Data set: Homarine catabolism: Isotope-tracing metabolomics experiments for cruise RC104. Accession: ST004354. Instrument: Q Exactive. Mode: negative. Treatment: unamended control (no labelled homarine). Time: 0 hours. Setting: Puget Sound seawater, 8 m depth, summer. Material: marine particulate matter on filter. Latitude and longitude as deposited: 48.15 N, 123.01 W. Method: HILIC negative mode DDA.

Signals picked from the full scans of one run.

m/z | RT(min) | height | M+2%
61.017 | 3.65 | 6.5e4 | -
211.066 | 3.67 | 1.3e4 | -
136.990 | 3.69 | 3.7e4 | -
186.113 | 3.69 | 1.4e4 | -
236.124 | 3.72 | 1.5e4 | -
233.066 | 3.74 | 6.3e4 | -
133.051 | 3.74 | 3.9e4 | -
175.062 | 3.74 | 2.4e4 | -
243.135 | 3.74 | 2.2e4 | -
177.077 | 3.74 | 2.0e4 | -
162.077 | 3.74 | 1.6e4 | -
160.051 | 3.74 | 1.6e4 | -
337.330 | 3.74 | 1.6e4 | -
107.037 | 3.74 | 1.2e4 | -
93.044 | 3.76 | 3.3e4 | -
61.003 | 3.76 | 1.5e4 | -
212.026 | 3.78 | 1.6e4 | -
61.007 | 3.78 | 1.2e4 | -
61.115 | 3.80 | 8.1e4 | -
61.017 | 3.80 | 4.8e4 | -
211.279 | 3.80 | 4.5e4 | -
289.093 | 3.82 | 1.2e4 | -
212.018 | 3.87 | 3.8e4 | -
66.008 | 3.87 | 2.2e4 | -
173.045 | 3.91 | 1.9e4 | -
105.988 | 3.91 | 1.4e4 | -
143.081 | 3.93 | 4.7e4 | -
371.238 | 3.93 | 1.1e4 | -
127.039 | 3.96 | 1.4e4 | -
131.070 | 3.96 | 1.4e4 | -
187.108 | 3.98 | 1.5e4 | -
370.234 | 4.00 | 4.6e4 | -
125.071 | 4.00 | 1.5e4 | -
77.968 | 4.00 | 1.2e4 | -
115.002 | 4.03 | 1.2e4 | -
228.123 | 4.05 | 3.1e4 | -
172.097 | 4.05 | 2.0e4 | -
212.876 | 4.05 | 1.5e4 | -
143.915 | 4.05 | 1.3e4 | -
122.024 | 4.09 | 2.5e4 | -
128.034 | 4.09 | 1.2e4 | -
212.362 | 4.09 | 1.2e4 | -
171.067 | 4.12 | 3.4e4 | -
75.993 | 4.12 | 1.6e4 | -
213.012 | 4.12 | 1.5e4 | -
154.946 | 4.12 | 1.4e4 | -
145.051 | 4.14 | 7.5e4 | -
61.017 | 4.14 | 6.2e4 | -
130.040 | 4.14 | 4.1e4 | -
138.030 | 4.14 | 1.4e4 | -
165.077 | 4.14 | 1.4e4 | -
123.019 | 4.14 | 1.3e4 | -
141.000 | 4.16 | 7.4e4 | -
120.055 | 4.16 | 7.3e4 | -
61.115 | 4.16 | 7.2e4 | -
121.051 | 4.16 | 6.5e4 | -
136.050 | 4.16 | 6.4e4 | -
133.051 | 4.16 | 5.4e4 | -
95.024 | 4.16 | 4.2e4 | -
110.035 | 4.16 | 3.9e4 | -
124.050 | 4.16 | 3.7e4 | -
186.078 | 4.16 | 3.7e4 | -
114.018 | 4.16 | 3.1e4 | -
146.071 | 4.16 | 2.9e4 | -
90.008 | 4.16 | 1.8e4 | -
160.051 | 4.16 | 1.5e4 | -
116.024 | 4.16 | 1.5e4 | -
95.984 | 4.16 | 1.4e4 | -
161.082 | 4.16 | 1.3e4 | -
158.071 | 4.16 | 1.2e4 | -
84.044 | 4.16 | 1.2e4 | -
148.051 | 4.20 | 5.5e4 | -
212.236 | 4.20 | 3.4e4 | -
160.971 | 4.20 | 1.6e4 | -
112.984 | 4.20 | 1.5e4 | -
118.040 | 4.23 | 4.3e4 | -
211.912 | 4.23 | 3.8e4 | -
198.078 | 4.23 | 1.9e4 | -
172.062 | 4.23 | 1.7e4 | -
140.045 | 4.23 | 1.5e4 | -
89.013 | 4.23 | 1.2e4 | -
169.928 | 4.23 | 1.2e4 | -
61.004 | 4.24 | 1.5e4 | -
250.036 | 4.24 | 1.4e4 | -
156.056 | 4.24 | 1.3e4 | -
152.045 | 4.24 | 1.2e4 | -
115.039 | 4.26 | 4.3e4 | -
211.066 | 4.26 | 1.4e4 | -
297.153 | 4.26 | 1.4e4 | -
61.021 | 4.26 | 1.3e4 | -
111.055 | 4.29 | 6.8e4 | -
65.013 | 4.29 | 6.6e4 | -
105.044 | 4.29 | 6.3e4 | -
150.066 | 4.29 | 5.3e4 | -
138.066 | 4.29 | 4.2e4 | -
131.035 | 4.29 | 4.1e4 | -
68.013 | 4.29 | 4.1e4 | -
211.278 | 4.29 | 4.0e4 | -
159.067 | 4.29 | 3.6e4 | -
66.008 | 4.29 | 2.4e4 | -
108.019 | 4.29 | 2.3e4 | -
149.046 | 4.29 | 1.8e4 | -
94.912 | 4.29 | 1.5e4 | -
200.093 | 4.29 | 1.4e4 | -
162.078 | 4.29 | 1.3e4 | -
100.003 | 4.29 | 1.2e4 | -
61.115 | 4.31 | 7.8e4 | -
133.051 | 4.31 | 4.8e4 | -
147.066 | 4.31 | 4.1e4 | -
163.062 | 4.31 | 3.9e4 | -
122.035 | 4.31 | 3.8e4 | -
171.067 | 4.31 | 3.5e4 | -
96.055 | 4.31 | 3.3e4 | -
134.071 | 4.31 | 3.1e4 | -
121.039 | 4.31 | 2.1e4 | -
173.082 | 4.31 | 2.1e4 | -
177.077 | 4.31 | 2.1e4 | -
135.066 | 4.31 | 2.0e4 | -
212.238 | 4.31 | 1.9e4 | -
110.043 | 4.31 | 1.8e4 | -
189.077 | 4.31 | 1.7e4 | -
135.055 | 4.31 | 1.7e4 | -
61.026 | 4.31 | 1.6e4 | -
95.060 | 4.31 | 1.6e4 | -
98.035 | 4.31 | 1.5e4 | -
312.011 | 4.34 | 1.4e4 | -
155.001 | 4.36 | 4.3e4 | -
162.066 | 4.36 | 2.4e4 | -
127.050 | 4.36 | 1.5e4 | -
103.039 | 4.36 | 1.3e4 | -
213.011 | 4.36 | 1.3e4 | -
76.990 | 4.38 | 1.6e4 | -
154.946 | 4.40 | 1.6e4 | -
152.034 | 4.40 | 1.5e4 | -
222.914 | 4.40 | 1.3e4 | -
230.139 | 4.42 | 3.3e4 | -
124.006 | 4.45 | 2.9e4 | -
84.027 | 4.45 | 1.3e4 | -
61.115 | 4.47 | 7.8e4 | -
167.931 | 4.47 | 3.0e4 | -
87.007 | 4.49 | 6.6e4 | -
217.119 | 4.49 | 1.4e4 | -
211.278 | 4.51 | 4.2e4 | -
265.157 | 4.51 | 1.5e4 | -
212.025 | 4.51 | 1.5e4 | -
115.039 | 4.53 | 7.8e4 | -
61.017 | 4.53 | 6.6e4 | -
212.132 | 4.53 | 3.4e4 | -
125.898 | 4.53 | 1.6e4 | -
337.330 | 4.53 | 1.3e4 | -
152.038 | 4.55 | 1.2e4 | -
141.000 | 4.58 | 7.6e4 | -
228.069 | 4.58 | 1.6e4 | -
212.123 | 4.60 | 1.8e4 | -
172.957 | 4.64 | 4.4e4 | -
135.035 | 4.64 | 1.5e4 | -
163.062 | 4.66 | 4.2e4 | -
97.039 | 4.66 | 3.9e4 | -
131.035 | 4.66 | 3.7e4 | -
116.024 | 4.66 | 1.5e4 | -
110.043 | 4.66 | 1.2e4 | -
61.017 | 4.69 | 7.6e4 | -
212.017 | 4.69 | 3.7e4 | -
146.071 | 4.69 | 1.8e4 | -
248.973 | 4.71 | 2.5e4 | -
211.786 | 4.71 | 1.4e4 | -
121.028 | 4.73 | 2.9e4 | -
139.003 | 4.73 | 1.6e4 | -
211.279 | 4.75 | 4.9e4 | -
311.168 | 4.75 | 3.3e4 | -
265.157 | 4.75 | 1.1e4 | -
212.874 | 4.77 | 4.9e4 | -
131.035 | 4.84 | 2.6e4 | -
125.899 | 4.84 | 2.4e4 | -
135.066 | 4.84 | 1.3e4 | -
61.017 | 4.86 | 6.7e4 | -
297.153 | 4.86 | 1.6e4 | -
114.900 | 4.86 | 1.5e4 | -
194.939 | 4.86 | 1.3e4 | -
87.044 | 4.91 | 7.2e4 | -
355.187 | 4.93 | 1.6e4 | -
171.102 | 4.99 | 1.6e4 | -
82.028 | 5.01 | 8.3e4 | -
133.051 | 5.04 | 7.1e4 | -
130.040 | 5.04 | 6.6e4 | -
121.051 | 5.04 | 6.5e4 | -
110.035 | 5.04 | 6.1e4 | -
118.040 | 5.04 | 5.7e4 | -
111.055 | 5.04 | 5.5e4 | -
131.035 | 5.04 | 5.5e4 | -
124.050 | 5.04 | 5.5e4 | -
157.051 | 5.04 | 4.9e4 | -
122.035 | 5.04 | 4.5e4 | -
163.062 | 5.04 | 4.4e4 | -
96.055 | 5.04 | 4.1e4 | -
171.067 | 5.04 | 4.0e4 | -
93.008 | 5.04 | 3.9e4 | -
186.078 | 5.04 | 3.6e4 | -
162.066 | 5.04 | 3.5e4 | -
125.034 | 5.04 | 3.3e4 | -
